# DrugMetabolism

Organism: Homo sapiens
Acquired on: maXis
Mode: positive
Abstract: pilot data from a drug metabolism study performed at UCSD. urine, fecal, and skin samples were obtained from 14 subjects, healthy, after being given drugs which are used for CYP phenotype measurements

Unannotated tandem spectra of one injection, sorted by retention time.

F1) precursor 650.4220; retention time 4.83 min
S [over 30%]: 650.424. W [up to 10%]: 83.051 / 89.061 / 102.104 / 147.099 / 205.146 / 247.189 / 303.138 / 321.243 / 323.257 / 331.192 / 334.243 / 358.890 / 380.293 / 386.197 / 408.144 / 429.222 / 429.335 / 444.816 / 485.159 / 504.268 / 527.294 / 533.172 / 539.142 / 589.280 / 597.211 / 602.052 / 648.135.

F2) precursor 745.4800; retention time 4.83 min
S [over 30%]: 745.478. M [10 to 30%]: 103.078 / 138.060 / 323.253 / 742.364. W [up to 10%]: 89.062 / 148.102 / 237.153 / 238.845 / 291.225 / 299.065 / 373.183 / 383.033 / 437.195 / 467.239 / 472.310 / 497.395 / 543.114 / 567.297 / 578.947 / 595.370 / 616.951 / 617.201 / 685.064 / 696.433 / 702.958 / 742.455 / 742.791.

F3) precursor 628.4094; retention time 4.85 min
S [over 30%]: 628.407. M [10 to 30%]: 103.075 / 179.100. W [up to 10%]: 87.082 / 89.062 / 131.105 / 139.101 / 154.998 / 159.138 / 171.008 / 188.008 / 201.046 / 204.172 / 216.129 / 289.910 / 467.324 / 475.284 / 501.364 / 505.816 / 525.618 / 566.723 / 571.444 / 584.829 / 593.342 / 597.373 / 606.694 / 625.077 / 625.709.

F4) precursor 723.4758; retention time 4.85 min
S [over 30%]: 723.472. M [10 to 30%]: 720.999. W [up to 10%]: 133.089 / 150.093 / 159.137 / 177.110 / 189.148 / 191.135 / 198.127 / 214.111 / 219.179 / 246.160 / 285.168 / 292.002 / 300.194 / 312.210 / 333.238 / 359.211 / 387.250 / 391.246 / 411.273 / 447.806 / 494.408 / 498.071 / 547.292 / 585.188 / 612.019 / 625.244.

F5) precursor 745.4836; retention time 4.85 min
S [over 30%]: 745.482. M [10 to 30%]: 89.060 / 147.100 / 163.110 / 205.141 / 282.966 / 317.107 / 517.311 / 737.531 / 743.515. W [up to 10%]: 157.100 / 232.906 / 268.753 / 299.145 / 330.958 / 351.249 / 361.239 / 374.224 / 423.057 / 501.727 / 530.691 / 600.759 / 627.004 / 683.672 / 699.952 / 706.346 / 742.356 / 743.584.

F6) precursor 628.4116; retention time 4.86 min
S [over 30%]: 628.406. M [10 to 30%]: 626.697. W [up to 10%]: 89.065 / 90.064 / 101.061 / 103.067 / 103.078 / 116.075 / 131.068 / 145.123 / 186.998 / 203.157 / 215.123 / 216.138 / 277.200 / 317.209 / 322.231 / 388.796 / 397.179 / 491.170 / 493.191 / 512.501 / 570.465 / 591.319 / 607.357 / 625.309 / 625.904 / 626.757.

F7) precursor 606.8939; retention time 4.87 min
S [over 30%]: 101.062 / 606.901. M [10 to 30%]: 82.945 / 89.059 / 101.099 / 145.117 / 159.134 / 160.146 / 178.923 / 282.259 / 285.028 / 287.042 / 299.134 / 321.241 / 340.253 / 375.158 / 389.980 / 401.172 / 408.198 / 423.163 / 467.292 / 486.562 / 507.328 / 520.222 / 541.952 / 571.413 / 588.541 / 604.865.

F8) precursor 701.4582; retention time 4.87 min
S [over 30%]: 701.449. M [10 to 30%]: 145.128 / 159.139. W [up to 10%]: 83.027 / 87.044 / 103.077 / 131.105 / 134.088 / 150.076 / 201.099 / 201.124 / 203.165 / 219.159 / 277.202 / 288.172 / 317.196 / 338.110 / 426.480 / 429.385 / 465.247 / 475.303 / 676.089 / 686.441 / 694.808 / 698.966 / 699.066 / 699.464 / 699.788.

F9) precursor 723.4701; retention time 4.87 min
S [over 30%]: 723.471. M [10 to 30%]: 191.136 / 721.499. W [up to 10%]: 145.125 / 259.169 / 278.131 / 281.111 / 309.270 / 325.048 / 328.959 / 344.217 / 361.223 / 379.223 / 399.222 / 421.723 / 505.158 / 531.758 / 544.079 / 547.299 / 549.317 / 565.125 / 606.755 / 637.414 / 654.394 / 663.117 / 691.188 / 692.311 / 711.741.

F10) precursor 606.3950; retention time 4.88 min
S [over 30%]: 606.389. M [10 to 30%]: 205.118. W [up to 10%]: 101.061 / 101.078 / 103.076 / 131.089 / 145.119 / 153.110 / 161.117 / 161.144 / 180.997 / 186.123 / 191.129 / 252.140 / 261.165 / 299.195 / 342.691 / 385.170 / 385.271 / 389.253 / 410.715 / 426.975 / 447.227 / 469.187 / 522.093 / 547.296 / 567.770 / 603.054.

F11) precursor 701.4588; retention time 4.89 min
S [over 30%]: 701.453. M [10 to 30%]: 644.011. W [up to 10%]: 101.098 / 125.134 / 128.954 / 147.101 / 160.143 / 219.213 / 233.139 / 237.152 / 238.146 / 266.853 / 310.200 / 326.165 / 363.238 / 365.159 / 419.974 / 428.273 / 537.288 / 560.947 / 571.783 / 662.339 / 663.233 / 669.389 / 680.106 / 699.426 / 699.524 / 699.763.

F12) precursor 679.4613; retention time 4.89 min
S [over 30%]: 89.065 / 101.058 / 114.100 / 131.106 / 203.157 / 326.902 / 332.272 / 351.247 / 353.084 / 353.285 / 381.322 / 410.903 / 464.274 / 596.200 / 603.065 / 621.113 / 643.271 / 665.944. M [10 to 30%]: 180.892 / 234.927 / 376.962 / 396.105 / 531.754 / 543.224 / 565.096 / 607.310 / 621.036 / 622.253.

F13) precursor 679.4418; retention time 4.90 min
S [over 30%]: 679.439. M [10 to 30%]: 147.104 / 677.400. W [up to 10%]: 89.060 / 101.094 / 103.076 / 131.070 / 131.113 / 147.083 / 159.134 / 217.188 / 252.151 / 256.160 / 277.173 / 293.178 / 353.281 / 379.898 / 418.244 / 449.272 / 511.199 / 515.293 / 520.309 / 533.310 / 547.341 / 574.272 / 618.456 / 667.389 / 677.517.

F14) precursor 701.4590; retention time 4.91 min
S [over 30%]: 701.454. M [10 to 30%]: 644.018. W [up to 10%]: 101.097 / 103.042 / 150.094 / 187.130 / 265.190 / 291.213 / 332.218 / 356.215 / 395.264 / 410.234 / 461.280 / 465.292 / 471.175 / 479.112 / 522.703 / 551.498 / 580.344 / 631.653 / 661.253 / 662.208 / 664.274 / 665.396 / 680.097 / 681.090 / 698.969 / 699.444.

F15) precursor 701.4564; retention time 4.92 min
S [over 30%]: 701.451. M [10 to 30%]: 644.014. W [up to 10%]: 103.063 / 133.084 / 143.106 / 160.141 / 191.130 / 274.190 / 279.088 / 308.222 / 326.967 / 335.256 / 336.976 / 359.164 / 372.824 / 385.783 / 403.277 / 413.222 / 430.291 / 490.222 / 525.274 / 610.635 / 662.185 / 698.436 / 698.958 / 699.010 / 699.763 / 699.845.

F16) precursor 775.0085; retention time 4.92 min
S [over 30%]: 775.008. M [10 to 30%]: 217.187 / 343.208 / 373.218 / 458.252 / 469.228 / 612.037 / 680.454 / 693.924 / 772.401. W [up to 10%]: 87.046 / 147.104 / 159.140 / 191.120 / 279.887 / 345.237 / 381.292 / 445.332 / 542.158 / 546.301 / 570.314 / 570.851 / 578.091 / 593.388 / 648.359 / 663.075 / 731.526 / 731.996.

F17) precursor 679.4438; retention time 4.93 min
S [over 30%]: 679.444. W [up to 10%]: 103.078 / 133.093 / 145.121 / 151.088 / 165.098 / 177.092 / 179.085 / 215.144 / 222.985 / 323.972 / 349.229 / 407.249 / 458.314 / 487.338 / 504.199 / 517.000 / 519.179 / 543.795 / 556.210 / 579.362 / 641.228 / 645.215 / 648.952 / 650.409 / 655.174 / 676.465 / 677.458.

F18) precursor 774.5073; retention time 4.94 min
S [over 30%]: 774.503. M [10 to 30%]: 163.131 / 175.135 / 191.128 / 227.110 / 406.783 / 465.182 / 508.318 / 521.130 / 772.540 / 772.653. W [up to 10%]: 88.049 / 101.096 / 134.086 / 161.117 / 169.082 / 194.120 / 201.091 / 217.116 / 301.168 / 393.172 / 395.155 / 398.942 / 431.259 / 438.280 / 575.330 / 726.623 / 763.484.

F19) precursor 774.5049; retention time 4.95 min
S [over 30%]: 774.504. M [10 to 30%]: 87.082 / 189.133 / 252.164 / 318.206 / 398.268 / 510.000 / 516.049 / 519.182 / 632.851 / 635.044 / 675.935 / 772.519. W [up to 10%]: 146.089 / 159.150 / 193.142 / 295.199 / 318.892 / 403.076 / 405.306 / 493.197 / 525.765 / 603.324 / 673.441 / 676.878 / 680.385 / 685.185 / 772.016.

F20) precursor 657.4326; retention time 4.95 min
S [over 30%]: 657.431. M [10 to 30%]: 655.442. W [up to 10%]: 104.077 / 134.086 / 147.092 / 203.018 / 269.214 / 320.232 / 329.177 / 336.139 / 356.232 / 413.775 / 437.206 / 453.136 / 482.245 / 515.807 / 517.179 / 525.383 / 528.302 / 559.295 / 563.401 / 585.274 / 594.018 / 617.605 / 626.385 / 654.098 / 654.943 / 655.732.

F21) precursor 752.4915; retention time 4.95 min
S [over 30%]: 752.488. W [up to 10%]: 77.973 / 115.113 / 159.137 / 191.128 / 192.127 / 203.169 / 243.049 / 247.180 / 258.178 / 327.208 / 359.205 / 428.849 / 431.166 / 433.152 / 438.898 / 450.119 / 466.277 / 501.310 / 512.379 / 566.240 / 571.402 / 578.122 / 614.107 / 650.970 / 701.248 / 750.351 / 750.510.

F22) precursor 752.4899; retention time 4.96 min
S [over 30%]: 752.492. M [10 to 30%]: 89.062 / 103.070 / 161.115 / 173.154 / 310.177 / 366.256 / 491.235 / 750.015. W [up to 10%]: 104.081 / 144.079 / 240.183 / 286.084 / 296.697 / 321.156 / 418.203 / 454.910 / 461.303 / 508.814 / 529.247 / 558.880 / 575.319 / 583.344 / 636.127 / 673.377 / 715.480 / 719.145 / 739.950.

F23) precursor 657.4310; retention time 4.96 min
S [over 30%]: 657.433. M [10 to 30%]: 137.059 / 173.115 / 202.074 / 212.117 / 219.056 / 244.171 / 280.905 / 293.195 / 329.183 / 346.205 / 391.263 / 406.245 / 422.191 / 437.195 / 469.104 / 531.272 / 557.296 / 625.498 / 654.355 / 655.393 / 655.448 / 655.729. W [up to 10%]: 199.093 / 244.940 / 329.232 / 403.227 / 517.790.

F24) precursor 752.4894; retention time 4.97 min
S [over 30%]: 752.486. W [up to 10%]: 101.095 / 118.994 / 145.127 / 159.134 / 193.131 / 197.142 / 207.926 / 209.109 / 229.101 / 259.985 / 279.212 / 280.243 / 376.934 / 425.308 / 441.260 / 449.352 / 462.252 / 488.812 / 491.773 / 524.172 / 531.357 / 549.332 / 587.702 / 620.435 / 693.454 / 709.412 / 750.520.

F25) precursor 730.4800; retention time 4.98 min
S [over 30%]: 730.478. M [10 to 30%]: 103.076 / 264.271 / 728.463 / 728.505. W [up to 10%]: 101.062 / 101.099 / 115.112 / 145.124 / 159.138 / 160.138 / 172.106 / 233.180 / 244.143 / 365.137 / 368.266 / 441.410 / 464.723 / 526.066 / 532.802 / 635.301 / 663.117 / 692.134 / 721.644 / 723.708 / 726.862 / 728.404 / 728.794.

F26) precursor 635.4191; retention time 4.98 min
S [over 30%]: 635.419. M [10 to 30%]: 115.113 / 215.145 / 505.353 / 615.888 / 633.421. W [up to 10%]: 90.976 / 101.061 / 128.998 / 159.148 / 183.868 / 191.122 / 283.263 / 325.801 / 333.213 / 345.238 / 353.256 / 458.226 / 476.292 / 507.310 / 525.313 / 570.352 / 593.380 / 601.437 / 632.421 / 633.348 / 633.472 / 633.904.

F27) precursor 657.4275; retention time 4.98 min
S [over 30%]: 657.431. M [10 to 30%]: 83.085 / 87.082 / 90.978 / 103.073 / 161.086 / 184.894 / 217.150 / 239.129 / 273.181 / 297.861 / 303.194 / 413.808 / 419.318 / 431.989 / 549.313 / 602.201 / 617.303 / 654.733 / 655.170 / 655.398. W [up to 10%]: 308.831 / 420.252 / 497.146 / 521.315 / 537.185 / 563.336 / 655.729.

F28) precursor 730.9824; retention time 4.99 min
S [over 30%]: 730.974. M [10 to 30%]: 728.006 / 729.467. W [up to 10%]: 89.060 / 103.080 / 159.139 / 161.116 / 175.132 / 185.118 / 187.103 / 237.104 / 249.167 / 289.182 / 303.694 / 313.195 / 316.183 / 353.745 / 425.272 / 436.141 / 472.255 / 483.211 / 497.995 / 539.172 / 583.955 / 650.089 / 704.011 / 728.481 / 728.808.

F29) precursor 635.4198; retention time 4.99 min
S [over 30%]: 635.416. M [10 to 30%]: 135.101 / 189.148 / 282.187 / 435.369 / 443.330 / 577.382. W [up to 10%]: 159.135 / 185.119 / 191.131 / 202.022 / 270.107 / 322.218 / 429.383 / 431.242 / 461.272 / 467.313 / 477.743 / 510.812 / 519.146 / 525.360 / 549.187 / 575.336 / 577.263 / 600.377 / 603.428 / 614.378 / 633.901.

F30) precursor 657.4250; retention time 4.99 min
S [over 30%]: 657.428. M [10 to 30%]: 115.111 / 131.092 / 161.114 / 177.114 / 193.127 / 215.149 / 345.246 / 355.232 / 381.881 / 457.318 / 511.084 / 549.340 / 620.432 / 626.652 / 655.465. W [up to 10%]: 133.085 / 160.131 / 216.864 / 323.228 / 391.330 / 453.292 / 468.199 / 559.363 / 601.223 / 613.214 / 622.426 / 655.349.

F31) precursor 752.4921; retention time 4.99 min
S [over 30%]: 752.485. M [10 to 30%]: 131.101 / 207.129 / 221.145 / 281.216 / 295.694 / 425.288 / 493.351 / 525.274. W [up to 10%]: 87.045 / 129.089 / 161.117 / 405.745 / 441.184 / 477.058 / 481.091 / 489.825 / 497.221 / 507.135 / 555.718 / 571.034 / 578.410 / 581.217 / 605.272 / 674.416 / 695.123 / 706.864 / 750.021.

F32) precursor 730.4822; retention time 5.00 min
S [over 30%]: 730.475. W [up to 10%]: 87.049 / 87.075 / 89.061 / 102.100 / 111.044 / 115.117 / 159.136 / 160.143 / 161.122 / 173.151 / 177.118 / 179.099 / 179.117 / 186.120 / 193.125 / 215.144 / 219.156 / 227.020 / 236.158 / 259.170 / 265.168 / 282.908 / 347.207 / 604.224 / 667.026 / 684.010 / 728.791.

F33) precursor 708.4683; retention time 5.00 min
S [over 30%]: 103.076 / 705.989 / 708.460. M [10 to 30%]: 81.026 / 104.077 / 125.102 / 131.109 / 145.123 / 161.145 / 173.154 / 177.107 / 203.162 / 219.163 / 305.193 / 361.170 / 376.912 / 391.224 / 410.296 / 425.267 / 426.219 / 504.331 / 531.136 / 531.821 / 590.257 / 651.971 / 652.538 / 684.766 / 705.112.

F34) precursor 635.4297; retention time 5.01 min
S [over 30%]: 89.060 / 99.082 / 102.101 / 129.067 / 145.120 / 189.162 / 203.166 / 249.171 / 273.972 / 330.215 / 389.329 / 393.283 / 395.245 / 400.171 / 422.754 / 442.272 / 481.803 / 491.172 / 492.329 / 506.325 / 519.302 / 537.894 / 551.344 / 593.391 / 594.386 / 599.198 / 622.359 / 633.480.

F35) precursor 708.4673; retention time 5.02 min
S [over 30%]: 708.461. W [up to 10%]: 145.122 / 147.099 / 148.106 / 164.110 / 171.125 / 175.128 / 178.109 / 191.128 / 205.139 / 223.148 / 235.154 / 248.180 / 251.198 / 279.184 / 295.196 / 297.236 / 329.209 / 386.194 / 467.377 / 478.281 / 543.277 / 561.224 / 667.406 / 691.391 / 705.247 / 705.984 / 706.417.

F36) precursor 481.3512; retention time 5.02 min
S [over 30%]: 481.353. M [10 to 30%]: 149.099 / 179.142 / 339.248 / 411.379. W [up to 10%]: 159.121 / 235.168 / 245.225 / 250.117 / 261.222 / 275.198 / 287.208 / 338.124 / 339.284 / 347.221 / 367.205 / 392.980 / 405.340 / 417.259 / 427.369 / 436.820 / 438.378 / 448.362 / 449.368 / 465.380 / 479.219 / 479.255 / 479.300.

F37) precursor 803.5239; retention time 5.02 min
S [over 30%]: 803.515. M [10 to 30%]: 184.070 / 783.299 / 800.401. W [up to 10%]: 101.057 / 133.086 / 155.135 / 237.160 / 247.204 / 270.883 / 306.815 / 319.155 / 359.154 / 380.949 / 390.975 / 403.281 / 448.918 / 503.308 / 510.331 / 617.289 / 621.186 / 667.454 / 683.170 / 711.803 / 734.334 / 753.483 / 757.534 / 784.675.

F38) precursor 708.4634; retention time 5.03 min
S [over 30%]: 708.467. M [10 to 30%]: 133.085 / 706.467. W [up to 10%]: 115.109 / 117.093 / 161.119 / 203.167 / 210.139 / 221.139 / 325.107 / 335.149 / 360.280 / 389.979 / 404.786 / 435.296 / 437.186 / 438.270 / 465.362 / 525.356 / 572.023 / 604.189 / 615.031 / 622.955 / 637.317 / 650.741 / 665.430 / 685.767 / 694.721.

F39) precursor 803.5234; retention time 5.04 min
S [over 30%]: 803.518. M [10 to 30%]: 103.076 / 158.099 / 160.142 / 230.197 / 263.184 / 293.120 / 296.237 / 312.182 / 340.161 / 484.014 / 601.357 / 697.118 / 762.193. W [up to 10%]: 90.064 / 177.108 / 301.180 / 459.288 / 500.248 / 501.330 / 525.345 / 525.735 / 547.335 / 649.264 / 758.199 / 780.140 / 800.657 / 801.840.

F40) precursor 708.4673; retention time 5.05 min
S [over 30%]: 708.458. M [10 to 30%]: 159.143 / 186.125 / 189.114. W [up to 10%]: 89.058 / 101.096 / 115.124 / 135.004 / 263.196 / 291.063 / 306.696 / 355.244 / 385.294 / 438.212 / 475.104 / 492.755 / 503.315 / 518.046 / 560.322 / 571.108 / 577.390 / 596.025 / 650.093 / 653.341 / 671.405 / 672.952 / 701.570 / 706.441.

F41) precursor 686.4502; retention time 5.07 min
S [over 30%]: 686.453. W [up to 10%]: 86.096 / 87.046 / 189.145 / 208.134 / 248.070 / 251.168 / 270.184 / 288.062 / 305.070 / 310.187 / 323.198 / 328.207 / 353.285 / 354.287 / 382.763 / 441.982 / 451.318 / 515.235 / 532.037 / 569.294 / 593.314 / 622.029 / 623.972 / 683.505 / 684.423 / 684.581 / 684.755.

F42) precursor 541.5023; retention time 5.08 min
S [over 30%]: 541.501. M [10 to 30%]: 147.105. W [up to 10%]: 147.062 / 185.010 / 187.026 / 193.157 / 262.191 / 263.225 / 267.253 / 316.179 / 332.209 / 332.303 / 333.893 / 376.120 / 409.934 / 437.217 / 461.401 / 466.375 / 485.110 / 491.271 / 499.298 / 501.360 / 504.434 / 520.389 / 523.472 / 538.339 / 539.375 / 539.447.

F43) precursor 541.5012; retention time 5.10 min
S [over 30%]: 541.503. M [10 to 30%]: 256.271. W [up to 10%]: 91.053 / 134.994 / 147.107 / 159.139 / 186.114 / 194.127 / 262.149 / 279.921 / 284.297 / 289.219 / 317.176 / 339.168 / 379.287 / 399.337 / 411.701 / 485.091 / 487.327 / 498.945 / 503.284 / 505.288 / 507.294 / 508.305 / 523.327 / 523.477 / 526.475 / 538.332.

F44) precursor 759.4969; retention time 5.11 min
S [over 30%]: 759.497. M [10 to 30%]: 757.015. W [up to 10%]: 81.031 / 97.102 / 101.105 / 117.090 / 133.084 / 145.121 / 147.099 / 160.016 / 209.125 / 231.196 / 244.166 / 353.859 / 398.201 / 404.750 / 407.344 / 425.270 / 429.958 / 483.748 / 485.268 / 496.333 / 551.245 / 559.196 / 592.356 / 644.013 / 702.302 / 757.505.

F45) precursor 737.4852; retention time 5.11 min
S [over 30%]: 737.490. M [10 to 30%]: 713.774. W [up to 10%]: 82.946 / 103.077 / 131.108 / 157.121 / 173.155 / 191.119 / 205.148 / 219.162 / 235.155 / 287.118 / 288.980 / 304.191 / 324.723 / 400.899 / 407.212 / 423.764 / 535.731 / 553.350 / 563.271 / 573.323 / 602.385 / 633.693 / 702.272 / 733.805 / 734.472 / 735.178.

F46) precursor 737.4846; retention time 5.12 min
S [over 30%]: 203.164 / 737.487. M [10 to 30%]: 151.058 / 197.024 / 277.830 / 347.203 / 381.767 / 383.261 / 488.005 / 488.954 / 533.316 / 599.190 / 735.516. W [up to 10%]: 273.172 / 278.148 / 324.858 / 369.241 / 372.241 / 410.794 / 431.265 / 513.307 / 514.297 / 527.164 / 560.337 / 622.266 / 681.436 / 719.161 / 735.459.

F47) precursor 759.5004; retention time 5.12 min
S [over 30%]: 759.495. W [up to 10%]: 101.095 / 103.075 / 133.083 / 143.111 / 145.124 / 173.949 / 260.921 / 261.181 / 273.837 / 424.269 / 440.100 / 509.352 / 514.065 / 550.886 / 551.328 / 557.313 / 559.403 / 577.343 / 602.996 / 609.851 / 616.314 / 665.370 / 670.160 / 713.287 / 720.249 / 741.645 / 755.499.

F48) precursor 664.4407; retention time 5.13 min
S [over 30%]: 664.439. M [10 to 30%]: 90.890 / 101.058 / 146.129 / 186.127 / 216.922 / 335.087 / 461.296 / 545.236 / 641.443 / 644.610. W [up to 10%]: 133.082 / 134.093 / 143.085 / 147.104 / 164.958 / 263.201 / 267.192 / 337.102 / 408.407 / 573.171 / 605.230 / 614.293 / 625.117 / 632.153 / 649.175 / 661.499 / 662.461.

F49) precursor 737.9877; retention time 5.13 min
S [over 30%]: 737.988. M [10 to 30%]: 103.074 / 189.144 / 196.154 / 279.212 / 296.188 / 360.704 / 371.268 / 413.272 / 640.103 / 679.782 / 735.002 / 735.471. W [up to 10%]: 147.105 / 158.964 / 207.133 / 219.164 / 230.148 / 259.078 / 294.188 / 375.321 / 565.113 / 574.206 / 626.367 / 627.441 / 667.062 / 709.991 / 734.792.

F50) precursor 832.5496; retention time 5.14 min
S [over 30%]: 145.118 / 161.120 / 200.950 / 252.179 / 270.182 / 319.219 / 361.226 / 448.190 / 450.266 / 484.254 / 495.250 / 521.305 / 535.338 / 549.316 / 563.138 / 581.859 / 625.451 / 630.296 / 672.414 / 691.222 / 779.614 / 784.933 / 793.025 / 797.278 / 800.696 / 830.076 / 830.460 / 830.567.

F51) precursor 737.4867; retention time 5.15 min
S [over 30%]: 737.486. M [10 to 30%]: 295.709. W [up to 10%]: 137.095 / 153.009 / 159.132 / 188.002 / 299.193 / 300.043 / 313.110 / 345.219 / 391.003 / 412.192 / 417.699 / 561.369 / 561.712 / 596.276 / 599.224 / 618.877 / 634.422 / 639.314 / 649.317 / 693.354 / 696.247 / 723.416 / 735.029 / 735.295 / 735.497 / 735.576.
